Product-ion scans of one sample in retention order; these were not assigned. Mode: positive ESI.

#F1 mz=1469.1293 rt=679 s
184.0730/1000 | 734.5695/414 | 735.5723/308 | 736.5776/67 | 748.5876/76 | 756.5453/55 | 782.5511/111 | 1469.1306/375

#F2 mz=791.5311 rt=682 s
124.9984/38 | 146.9817/72 | 184.0728/1000 | 185.0750/76 | 540.4757/57 | 603.5420/58 | 604.5289/67 | 605.5400/32 | 649.5161/56 | 664.4623/66 | 734.5743/50 | 735.5750/67 | 756.5466/103 | 757.5439/51 | 760.5976/38 | 782.5452/35 | 788.5337/46 | 788.6071/92 | 788.6481/37 | 789.6336/45 | 789.6718/55 | 791.5359/34

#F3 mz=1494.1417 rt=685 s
184.0737/1000 | 198.0892/59 | 698.4979/48 | 734.5709/328 | 735.5720/145 | 736.5766/87 | 756.5499/130 | 757.5460/96 | 760.5880/427 | 761.5959/150 | 762.5950/75 | 1490.1199/108 | 1491.1055/58 | 1492.1008/57 | 1494.1467/269

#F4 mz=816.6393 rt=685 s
125.0000/23 | 146.9836/54 | 177.1107/19 | 184.0733/1000 | 185.0751/138 | 186.0783/66 | 629.5526/52 | 630.5482/32 | 631.5465/20 | 760.5858/44 | 782.5648/49 | 799.6129/18 | 812.6053/99 | 813.6785/184 | 814.5693/38 | 814.6120/52 | 814.6851/157 | 816.6342/93

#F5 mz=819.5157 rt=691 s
125.0005/58 | 146.9849/131 | 184.0726/1000 | 185.0758/137 | 186.0788/61 | 361.2727/104 | 362.2727/67 | 573.4839/58 | 760.5820/170 | 761.5834/157 | 810.6035/51 | 815.6937/63 | 816.6316/54 | 816.6951/80 | 817.6509/63

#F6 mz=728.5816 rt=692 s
125.0002/117 | 146.9777/48 | 184.0735/1000 | 185.0745/46 | 712.5582/36 | 723.5319/43 | 726.5038/115 | 728.5754/88

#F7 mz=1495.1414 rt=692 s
184.0726/1000 | 185.0772/81 | 198.0858/60 | 732.5767/59 | 734.5624/358 | 735.5705/164 | 736.5732/69 | 756.5524/223 | 757.5461/100 | 758.5587/89 | 760.5855/336 | 761.5820/162 | 782.5693/111 | 1490.1321/63 | 1493.0764/55 | 1495.1522/332

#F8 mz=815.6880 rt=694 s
109.0985/16 | 125.0009/43 | 184.0733/1000 | 185.0757/90 | 186.0776/43 | 337.2743/266 | 338.2741/88 | 339.2783/23 | 361.2721/114 | 362.2767/43 | 363.2814/17 | 481.2294/34 | 482.2372/14 | 629.5508/26 | 630.5532/16 | 760.5880/34 | 782.5703/25 | 811.5994/159 | 812.5978/86 | 813.6047/37 | 813.6826/136 | 815.6792/52

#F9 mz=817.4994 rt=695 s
105.0716/32 | 124.9993/37 | 146.9823/39 | 184.0742/1000 | 185.0768/130 | 195.0035/34 | 337.2744/71 | 338.2764/50 | 361.2714/52 | 362.2773/29 | 457.2318/67 | 481.2345/41 | 482.2370/35 | 629.5479/49 | 630.5493/40 | 760.5844/80 | 782.5593/53 | 783.5725/53 | 813.6812/125 | 814.6871/152 | 815.6904/66 | 817.4988/114

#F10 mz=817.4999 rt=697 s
146.9816/41 | 184.0743/1000 | 185.0760/177 | 186.0781/82 | 337.2728/45 | 339.2899/63 | 361.2721/34 | 362.2802/34 | 457.2368/36 | 479.2204/40 | 481.2343/38 | 629.5500/67 | 630.5476/57 | 760.5884/51 | 761.6043/42 | 782.5722/51 | 813.6140/37 | 813.6825/172 | 814.6871/184 | 815.4862/78 | 815.6978/77 | 817.5050/131

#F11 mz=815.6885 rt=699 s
124.9992/28 | 131.0856/15 | 146.9821/25 | 184.0734/1000 | 185.0765/122 | 186.0766/26 | 311.2595/20 | 337.2696/35 | 339.2864/33 | 361.2754/16 | 363.2893/35 | 385.2667/23 | 461.2024/20 | 629.5515/20 | 630.5560/17 | 760.5917/22 | 782.5693/42 | 783.5728/16 | 811.6030/143 | 812.6028/80 | 813.6808/155 | 815.6901/45

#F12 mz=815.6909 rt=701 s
125.0000/23 | 146.9795/28 | 184.0741/1000 | 185.0757/113 | 186.0764/36 | 195.0045/13 | 313.2729/65 | 314.2755/23 | 337.2731/37 | 339.2885/19 | 362.2743/16 | 363.2873/27 | 385.2787/21 | 461.2075/24 | 629.5503/44 | 760.5878/36 | 782.5626/23 | 811.5983/173 | 812.6084/122 | 813.6122/48 | 813.6827/185 | 815.6895/50

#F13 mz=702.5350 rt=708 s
124.9980/27 | 184.0743/1000 | 185.0765/66 | 313.2727/21 | 339.2910/146 | 340.2968/27 | 364.2600/93 | 365.2667/30 | 462.3012/31 | 561.5338/36 | 562.5325/30

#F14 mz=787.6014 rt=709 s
121.1031/23 | 124.9991/42 | 146.9818/91 | 175.1497/22 | 184.0740/1000 | 185.0771/66 | 203.1813/27 | 313.2737/139 | 314.2749/26 | 337.2730/28 | 361.2732/112 | 362.2753/24 | 578.5179/29 | 597.4894/34 | 599.5012/167 | 600.5055/83 | 735.4946/22 | 782.5641/32 | 783.5716/124 | 784.5719/85 | 785.5762/35 | 787.6022/196

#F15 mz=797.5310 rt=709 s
146.9834/81 | 167.9742/30 | 184.0737/1000 | 185.0752/88 | 186.0798/32 | 194.9980/92 | 339.2872/138 | 340.2931/70 | 361.2753/106 | 433.2256/31 | 481.2404/43 | 599.4869/48 | 756.5363/47 | 760.5838/114 | 761.5683/41 | 782.5654/97 | 783.5639/70 | 793.4966/36 | 794.5053/33 | 794.6015/222 | 795.5056/34 | 795.6050/145

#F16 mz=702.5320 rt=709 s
125.0011/51 | 184.0735/1000 | 185.0789/98 | 313.2769/79 | 339.2882/280 | 340.2918/87 | 364.2604/130 | 365.2645/42 | 390.2779/44 | 462.2972/51 | 561.5197/102 | 562.5233/93 | 700.4885/46

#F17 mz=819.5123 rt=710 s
146.9802/127 | 184.0735/1000 | 185.0746/129 | 195.0029/185 | 339.2889/421 | 340.2926/394 | 341.2980/151 | 361.2765/180 | 362.2771/208 | 363.2784/90 | 459.2495/234 | 463.2244/79 | 481.2299/464 | 482.2350/92 | 760.5820/166 | 761.5800/92 | 782.5706/153 | 783.5687/132 | 815.6918/101 | 816.4873/117 | 817.6187/99 | 819.5105/713

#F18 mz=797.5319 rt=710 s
107.0856/23 | 125.0024/46 | 146.9822/67 | 184.0739/1000 | 185.0790/57 | 186.0789/26 | 195.0048/59 | 339.2878/169 | 340.2872/39 | 361.2726/129 | 599.5089/22 | 600.5098/22 | 623.5157/23 | 760.5747/41 | 761.5817/22 | 782.5679/42 | 783.5697/28 | 793.4941/37 | 794.5078/36 | 794.6031/141 | 795.5146/29 | 795.6109/151

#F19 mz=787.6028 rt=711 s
124.9993/39 | 146.9815/51 | 184.0736/1000 | 185.0765/100 | 198.9752/30 | 313.2718/51 | 314.2785/19 | 337.2755/39 | 339.2890/33 | 361.2703/48 | 578.5159/23 | 597.4825/18 | 599.5026/193 | 600.5060/83 | 601.5159/17 | 603.5336/22 | 771.5084/18 | 782.5637/33 | 783.5717/121 | 784.5757/83 | 785.5847/41 | 787.6038/185

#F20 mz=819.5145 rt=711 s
120.9669/103 | 146.9809/170 | 184.0728/906 | 185.0775/137 | 186.0813/109 | 195.0028/378 | 339.2895/504 | 340.2927/392 | 341.2940/130 | 361.2733/373 | 362.2735/328 | 383.2603/106 | 459.2472/714 | 460.2531/161 | 481.2308/352 | 760.5752/163 | 761.5908/129 | 782.5562/148 | 815.6906/173 | 816.5895/124 | 817.4969/474 | 819.5126/1000

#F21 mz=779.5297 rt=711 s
124.9984/38 | 146.9819/964 | 163.1529/36 | 184.0726/1000 | 185.0765/60 | 265.2527/81 | 339.2914/57 | 361.2746/39 | 387.2959/47 | 392.2944/73 | 441.2319/40 | 467.2613/59 | 478.3295/48 | 577.5181/324 | 578.5208/86 | 599.5002/339 | 600.5030/115 | 711.5502/36 | 723.4979/85 | 724.4875/54 | 775.6353/49 | 776.6383/59

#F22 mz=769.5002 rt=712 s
124.9997/61 | 146.9825/208 | 184.0743/1000 | 195.0024/85 | 311.2571/59 | 312.2607/62 | 313.2717/81 | 337.2729/77 | 338.2754/57 | 339.2883/130 | 340.2901/45 | 431.2144/72 | 433.2315/72 | 459.2480/95 | 577.5224/62 | 723.4960/44 | 756.5519/140 | 757.5573/77 | 760.5848/333 | 761.5894/203 | 762.5853/49 | 769.4995/270

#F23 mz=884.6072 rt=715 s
184.0744/31 | 283.0229/101 | 461.2069/76 | 463.2203/46 | 464.2266/45 | 599.4929/29 | 611.5538/34 | 722.5714/36 | 760.5779/33 | 782.5659/35 | 817.5008/87 | 818.5109/48 | 850.5692/31 | 884.6103/1000

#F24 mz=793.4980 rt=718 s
146.9805/49 | 176.9920/81 | 184.0733/1000 | 185.0770/53 | 195.0038/396 | 313.2714/114 | 314.2735/71 | 337.2733/938 | 338.2771/350 | 339.2903/869 | 340.2912/264 | 457.2368/133 | 459.2488/196 | 599.5052/129 | 600.5049/296 | 601.5090/272 | 602.5189/96 | 621.4772/52 | 737.5038/145 | 738.5167/47 | 782.5694/93 | 793.4977/455

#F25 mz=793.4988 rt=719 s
137.1308/64 | 184.0730/1000 | 185.0742/88 | 195.0038/744 | 313.2715/125 | 314.2760/62 | 337.2721/582 | 338.2760/274 | 339.2893/522 | 340.2935/136 | 341.2957/79 | 457.2307/136 | 459.2474/98 | 599.5073/83 | 600.5084/349 | 601.5079/269 | 602.5101/83 | 621.4822/83 | 737.5104/150 | 738.5116/103 | 756.5280/58 | 793.4998/854

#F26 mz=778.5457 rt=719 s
98.9841/18 | 104.1052/22 | 121.1052/18 | 125.0005/27 | 135.1150/17 | 146.9817/214 | 184.0739/1000 | 185.0742/43 | 239.2362/14 | 265.2531/20 | 337.2636/16 | 339.2943/38 | 467.2532/19 | 577.5175/76 | 599.5027/68 | 600.4905/18 | 723.4946/46 | 760.5898/24 | 774.6274/23 | 775.6370/36 | 776.5314/48 | 778.5399/65

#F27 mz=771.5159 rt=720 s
124.9997/31 | 146.9817/183 | 184.0736/1000 | 185.0756/121 | 313.2768/36 | 337.2713/81 | 339.2879/72 | 467.2516/23 | 577.5176/58 | 578.5229/26 | 599.5008/100 | 600.5055/42 | 601.5193/24 | 629.5443/47 | 723.5069/26 | 756.5486/67 | 760.5841/205 | 761.5892/149 | 762.5893/35 | 767.5413/24 | 768.5833/44 | 769.5890/42

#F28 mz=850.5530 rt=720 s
124.9999/101 | 146.9817/323 | 184.0725/1000 | 185.0757/99 | 198.9774/53 | 239.2373/48 | 575.5078/82 | 576.4911/54 | 577.5182/142 | 578.5207/82 | 599.4982/240 | 600.4999/164 | 601.5043/73 | 723.4914/138 | 724.5020/65 | 782.5651/429 | 783.5701/119 | 785.5840/66 | 846.5298/56 | 847.5394/61 | 850.5558/436

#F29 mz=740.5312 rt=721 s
107.0848/28 | 123.1185/22 | 135.1167/44 | 146.9791/20 | 149.1343/19 | 151.1512/16 | 165.1691/15 | 184.0738/157 | 185.0769/30 | 186.0746/30 | 195.0030/142 | 219.2071/25 | 220.2124/18 | 237.2215/52 | 239.2387/29 | 311.2592/60 | 313.2736/68 | 549.4863/1000 | 550.4897/411 | 551.4911/115 | 736.5735/66 | 737.5829/45

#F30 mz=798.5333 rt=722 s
146.9807/133 | 184.0735/1000 | 185.0742/89 | 195.0052/119 | 313.2699/43 | 339.2853/92 | 361.2709/37 | 363.2870/75 | 457.2327/43 | 459.2524/50 | 599.5132/42 | 625.5147/37 | 626.5086/38 | 760.5820/46 | 782.5577/85 | 794.4910/52 | 794.6035/83 | 795.5078/143 | 795.6097/132 | 796.5144/114 | 796.6133/206 | 798.5364/107

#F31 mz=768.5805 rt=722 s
146.9801/140 | 184.0735/1000 | 185.0731/54 | 195.0028/240 | 198.9731/116 | 265.2488/58 | 311.2521/51 | 575.5002/397 | 576.5042/252 | 577.5089/157 | 578.5106/48 | 599.4985/102 | 600.5021/53 | 629.5500/45 | 712.5025/54 | 756.5432/76 | 760.5798/238 | 761.5837/99 | 765.4669/142 | 766.4697/118 | 766.5387/48 | 768.5836/141

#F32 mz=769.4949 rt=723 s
125.0008/46 | 146.9816/149 | 176.9901/46 | 184.0732/1000 | 185.0751/78 | 195.0024/206 | 238.2298/36 | 575.4987/102 | 576.5043/181 | 577.5079/181 | 578.5170/57 | 599.5018/88 | 627.5378/37 | 629.5526/88 | 700.4888/47 | 756.5493/47 | 760.5775/330 | 761.5845/139 | 762.5869/42 | 766.4666/39 | 766.5578/39 | 769.4935/499

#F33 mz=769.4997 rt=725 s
123.1151/52 | 146.9819/275 | 176.9924/62 | 184.0739/1000 | 185.0764/81 | 195.0035/898 | 198.9716/38 | 495.4367/49 | 575.5010/127 | 576.5068/404 | 577.5106/245 | 578.5157/85 | 599.4968/54 | 629.5538/62 | 700.4910/66 | 756.5461/79 | 757.5391/59 | 760.5865/238 | 761.5900/115 | 762.5868/44 | 766.5320/57 | 769.5007/712

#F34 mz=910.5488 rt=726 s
184.0716/70 | 198.9784/43 | 265.0124/84 | 283.0195/1000 | 284.0298/124 | 285.0288/53 | 286.9940/67 | 341.3050/129 | 342.3089/57 | 395.3192/58 | 627.5351/203 | 628.5379/203 | 629.5421/98 | 630.5439/70 | 649.5191/89 | 776.5397/57 | 907.5306/87 | 908.5101/49 | 910.5518/320

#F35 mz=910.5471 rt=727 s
146.9799/82 | 184.0698/61 | 203.0500/47 | 265.0096/118 | 283.0195/1000 | 284.0226/146 | 285.0236/55 | 286.9901/135 | 341.3108/132 | 342.3065/101 | 627.5365/183 | 628.5402/129 | 629.5366/265 | 630.5350/82 | 649.5147/133 | 650.5161/66 | 910.5497/460

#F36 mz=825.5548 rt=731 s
146.9814/72 | 184.0734/1000 | 185.0795/65 | 339.2852/51 | 341.3057/51 | 465.2565/58 | 484.2547/62 | 573.4872/61 | 637.5233/90 | 697.4695/65 | 756.5499/139 | 808.5699/53 | 822.5452/55 | 825.5610/93

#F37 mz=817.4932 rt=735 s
184.0739/1000 | 185.0789/103 | 195.0023/98 | 198.9758/131 | 201.1592/32 | 339.2878/81 | 341.3046/86 | 342.3037/70 | 361.2752/76 | 363.2875/67 | 364.2958/44 | 625.5153/309 | 626.5225/208 | 627.5303/45 | 760.5694/69 | 761.5995/46 | 782.5494/49 | 808.5742/34 | 813.6797/153 | 814.6932/206 | 815.6890/106 | 817.4991/208

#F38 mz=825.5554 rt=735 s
146.9829/89 | 165.1135/74 | 184.0726/1000 | 389.3042/49 | 551.4950/55 | 552.4999/66 | 573.4813/76 | 697.4709/69 | 756.5515/129 | 757.5559/115 | 822.5350/59

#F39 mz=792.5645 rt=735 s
109.0997/32 | 123.1161/40 | 135.1164/32 | 146.9824/55 | 184.0733/484 | 185.0773/116 | 186.0780/35 | 195.0029/146 | 198.9718/48 | 247.2427/35 | 263.2369/54 | 265.2539/49 | 337.2708/91 | 339.2880/173 | 340.2892/44 | 601.5167/1000 | 602.5218/486 | 603.5248/115 | 604.5262/35 | 726.5175/33 | 788.6090/71 | 789.6160/47

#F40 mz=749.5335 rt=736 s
184.0749/1000 | 185.0782/136 | 239.2376/77 | 257.2484/77 | 313.2747/437 | 314.2748/117 | 339.2910/508 | 340.2924/56 | 361.2704/59 | 362.2795/52 | 433.2336/61 | 563.5078/72 | 564.4973/81 | 575.5029/176 | 727.4965/50 | 746.4948/88 | 746.5682/129 | 747.5692/84

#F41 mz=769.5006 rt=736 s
146.9830/301 | 176.9924/71 | 184.0745/1000 | 185.0794/71 | 195.0041/248 | 239.2411/71 | 257.2455/84 | 313.2749/965 | 314.2786/317 | 339.2900/747 | 340.2941/320 | 341.3060/88 | 433.2389/145 | 459.2541/80 | 575.5055/91 | 576.5074/125 | 577.5189/97 | 629.5558/135 | 756.5453/76 | 760.5891/176 | 761.5873/76 | 769.5051/291

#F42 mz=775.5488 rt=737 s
125.0014/38 | 146.9816/82 | 184.0742/1000 | 185.0779/71 | 265.2530/37 | 313.2748/72 | 339.2895/546 | 340.2899/137 | 341.2982/42 | 433.2312/92 | 434.2358/33 | 441.2425/33 | 459.2493/48 | 460.2578/38 | 593.4384/53 | 599.4962/36 | 601.5220/32 | 760.5881/63 | 761.5802/52 | 771.5201/119 | 772.5265/137 | 773.5350/71

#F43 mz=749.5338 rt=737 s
184.0739/1000 | 185.0790/111 | 257.2399/50 | 313.2729/443 | 314.2801/118 | 315.2793/41 | 339.2897/581 | 340.2933/167 | 361.2814/71 | 392.3018/53 | 563.5082/104 | 564.4976/51 | 575.5041/89 | 576.5024/42 | 713.4995/61 | 745.5095/47 | 746.5057/62 | 746.5598/74 | 747.5037/46 | 747.5712/109

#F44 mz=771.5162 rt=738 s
146.9843/108 | 184.0731/1000 | 185.0767/57 | 195.0022/138 | 313.2764/288 | 314.2761/161 | 339.2910/494 | 340.2928/180 | 341.2973/66 | 415.2213/45 | 433.2340/229 | 434.2363/53 | 459.2479/110 | 602.5222/56 | 629.5478/49 | 726.5045/46 | 756.5474/74 | 760.5807/148 | 762.5816/61 | 768.5860/107 | 769.5020/157 | 771.5175/522

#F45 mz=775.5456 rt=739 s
125.0018/72 | 146.9831/93 | 184.0729/1000 | 185.0759/52 | 313.2701/97 | 337.2729/33 | 339.2883/810 | 340.2928/145 | 341.2968/44 | 342.3087/47 | 433.2327/142 | 434.2413/67 | 435.2386/37 | 459.2490/60 | 599.5018/39 | 756.5477/42 | 760.5780/72 | 761.5817/42 | 762.5910/32 | 771.5137/202 | 772.5156/136 | 773.5355/73

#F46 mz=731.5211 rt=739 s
104.1049/11 | 125.0003/25 | 146.9793/15 | 184.0735/1000 | 185.0751/49 | 339.2863/32 | 390.2771/12 | 728.5201/44 | 729.5311/25

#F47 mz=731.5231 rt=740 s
125.0007/43 | 184.0735/1000 | 185.0770/45 | 239.2356/12 | 313.2740/15 | 339.2856/28 | 340.2913/11 | 390.2766/16 | 496.3444/10 | 727.5090/13 | 728.5189/35 | 729.5261/29

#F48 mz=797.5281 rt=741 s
146.9798/101 | 184.0730/701 | 185.0759/57 | 195.0017/150 | 339.2889/1000 | 340.2937/643 | 341.2936/176 | 379.2786/52 | 441.2352/70 | 442.2512/47 | 459.2481/880 | 460.2531/165 | 726.5039/72 | 782.5642/52 | 783.5832/53 | 787.6014/80 | 793.4880/52 | 794.4868/66 | 794.6014/147 | 795.5084/132 | 795.6202/72 | 797.5281/821

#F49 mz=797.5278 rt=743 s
110.1063/54 | 120.9664/80 | 146.9827/99 | 184.0723/694 | 185.0721/58 | 195.0002/149 | 339.2885/1000 | 340.2923/541 | 341.2969/277 | 379.2802/74 | 441.2328/65 | 442.2455/55 | 459.2468/798 | 460.2480/189 | 463.2242/59 | 782.5670/63 | 793.4847/65 | 794.4938/67 | 794.6022/101 | 795.5147/100 | 795.6038/124 | 797.5294/847

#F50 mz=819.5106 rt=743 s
184.0731/1000 | 185.0748/152 | 186.0743/74 | 198.9756/152 | 339.2842/82 | 341.3067/106 | 342.3062/75 | 361.2715/124 | 365.3034/63 | 463.2177/695 | 464.2218/222 | 465.2207/127 | 481.2285/115 | 551.4949/93 | 626.5228/102 | 627.5309/119 | 726.5109/95 | 756.5667/69 | 760.5829/92 | 815.6748/83 | 816.7035/114 | 819.5099/726

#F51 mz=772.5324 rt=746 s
125.0009/42 | 135.1207/49 | 146.9837/80 | 184.0748/1000 | 185.0776/68 | 195.0035/41 | 313.2762/57 | 337.2748/48 | 339.2910/533 | 340.2957/71 | 433.2360/67 | 459.2507/57 | 460.2499/46 | 577.5217/42 | 600.5057/50 | 629.5558/44 | 739.5245/56 | 760.5838/94 | 761.5891/59 | 769.5018/35 | 770.6108/55 | 772.5280/145

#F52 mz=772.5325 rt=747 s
121.1009/39 | 125.0005/59 | 146.9810/78 | 184.0742/1000 | 185.0737/68 | 195.0046/56 | 313.2794/61 | 314.2719/41 | 337.2744/102 | 339.2896/611 | 340.2961/139 | 341.3015/46 | 433.2253/39 | 441.2369/60 | 461.2668/42 | 603.5454/65 | 739.5289/106 | 740.5412/46 | 760.5848/146 | 761.5955/80 | 770.5864/68 | 772.5272/160

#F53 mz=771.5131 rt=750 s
125.0004/52 | 146.9816/179 | 184.0735/1000 | 185.0787/81 | 195.0031/155 | 313.2691/86 | 337.2690/64 | 339.2878/463 | 340.2909/107 | 341.3045/66 | 433.2314/102 | 459.2453/78 | 578.5143/109 | 723.4685/53 | 753.5331/54 | 756.5449/73 | 760.5809/149 | 761.5759/57 | 768.5804/62 | 769.4987/57 | 769.5790/57 | 771.5163/189

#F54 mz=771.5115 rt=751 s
146.9785/107 | 149.1327/82 | 184.0731/869 | 185.0773/84 | 195.0028/1000 | 198.9752/122 | 239.2344/86 | 313.2722/79 | 339.2879/159 | 340.2975/81 | 415.2200/78 | 577.5139/205 | 578.5178/510 | 579.5207/260 | 580.5317/105 | 599.5034/123 | 756.5480/66 | 760.5863/137 | 767.4666/91 | 768.5461/68 | 769.5595/63 | 771.5106/992

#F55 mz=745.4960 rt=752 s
124.9987/56 | 126.0018/62 | 146.9786/70 | 155.0022/57 | 184.0730/1000 | 185.0753/77 | 195.0024/797 | 196.0034/64 | 239.2347/85 | 313.2764/96 | 551.4996/116 | 552.5048/503 | 553.5132/208 | 577.5181/203 | 599.5057/64 | 600.5067/73 | 704.5258/83 | 726.5283/103 | 734.5605/63 | 742.5298/86 | 743.5357/65 | 745.4968/914

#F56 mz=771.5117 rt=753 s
95.0852/36 | 121.1003/46 | 146.9807/39 | 176.9926/105 | 184.0727/433 | 185.0738/82 | 195.0018/981 | 196.0051/73 | 198.9716/56 | 239.2360/35 | 265.2535/38 | 313.2732/82 | 339.2879/51 | 340.2919/35 | 577.5142/208 | 578.5202/509 | 579.5223/277 | 580.5264/108 | 756.5508/40 | 760.5959/48 | 767.4669/46 | 771.5105/1000

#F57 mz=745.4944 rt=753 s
109.0998/69 | 146.9783/94 | 184.0724/1000 | 185.0739/87 | 186.0751/114 | 195.0016/684 | 239.2304/60 | 313.2644/115 | 551.4987/195 | 552.5073/381 | 553.5074/252 | 554.5111/66 | 573.4753/62 | 577.5195/363 | 603.5349/56 | 704.5251/75 | 731.5370/59 | 734.5646/59 | 735.5610/56 | 742.5356/193 | 743.5374/136 | 745.4962/667

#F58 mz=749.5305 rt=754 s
123.1141/94 | 135.1186/105 | 146.9815/706 | 184.0732/981 | 185.0762/73 | 195.0038/253 | 211.2053/73 | 263.2343/84 | 265.2563/123 | 313.2733/129 | 314.2712/81 | 339.2832/188 | 547.4686/298 | 563.4827/103 | 569.4503/211 | 577.5157/1000 | 578.5164/550 | 579.5170/111 | 745.4944/248 | 746.4937/242 | 746.5586/148 | 747.5051/119

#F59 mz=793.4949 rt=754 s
125.0005/60 | 146.9812/101 | 176.9983/55 | 184.0721/1000 | 185.0770/100 | 198.9742/513 | 216.9839/88 | 263.2365/53 | 337.2693/141 | 339.2877/661 | 340.2908/206 | 341.3018/113 | 463.2143/53 | 537.2498/56 | 603.5339/118 | 604.5318/100 | 605.5515/135 | 739.5176/164 | 782.5615/88 | 789.5966/68 | 790.5845/62 | 793.4945/766

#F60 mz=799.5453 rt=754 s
120.9631/58 | 146.9823/264 | 184.0720/1000 | 185.0767/57 | 186.0824/54 | 195.0042/102 | 311.2610/95 | 313.2601/61 | 339.2880/112 | 341.2961/49 | 379.2889/78 | 459.2398/114 | 461.2624/51 | 619.4711/90 | 656.5702/59 | 782.5618/89 | 783.5654/49 | 786.6017/62 | 795.5955/49 | 796.5096/107 | 796.6158/101 | 797.5253/230

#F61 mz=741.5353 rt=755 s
109.0998/55 | 146.9798/28 | 155.0118/41 | 184.0719/342 | 185.0676/47 | 186.0735/40 | 194.9993/71 | 221.2251/42 | 239.2352/106 | 313.2732/87 | 549.4863/29 | 551.5023/1000 | 552.5065/502 | 553.5054/164 | 554.5132/50 | 599.5048/135 | 600.5037/57 | 704.5324/31 | 731.5293/32 | 734.5718/29 | 739.5040/28 | 741.5269/41

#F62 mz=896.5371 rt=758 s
163.1129/35 | 165.0896/181 | 166.0946/41 | 205.1194/28 | 219.1372/36 | 233.1548/81 | 275.2025/41 | 429.3739/1000 | 430.3767/338 | 431.3756/59 | 645.4749/79 | 757.5557/35 | 829.5543/43 | 830.5553/27 | 896.5358/37

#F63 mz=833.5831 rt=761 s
124.9994/70 | 146.9792/91 | 184.0731/1000 | 185.0795/69 | 207.9972/146 | 463.2173/68 | 577.5096/70 | 646.4854/84 | 651.5342/97 | 652.5897/53 | 766.4497/54 | 768.4752/60 | 793.4938/85 | 828.5554/89 | 829.5554/174 | 830.5577/246 | 830.6700/56 | 831.5665/128 | 833.5834/200

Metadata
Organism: Homo sapiens
Acquired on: maXis
Study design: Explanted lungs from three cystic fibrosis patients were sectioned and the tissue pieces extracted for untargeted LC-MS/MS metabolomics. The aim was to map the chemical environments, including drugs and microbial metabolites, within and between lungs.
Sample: material: lung tissue; extract: ethyl acetate:methanol:water 2:2:1; clinical group: cystic fibrosis
Title: Cystic Fibrosis Human lung tissue
MassIVE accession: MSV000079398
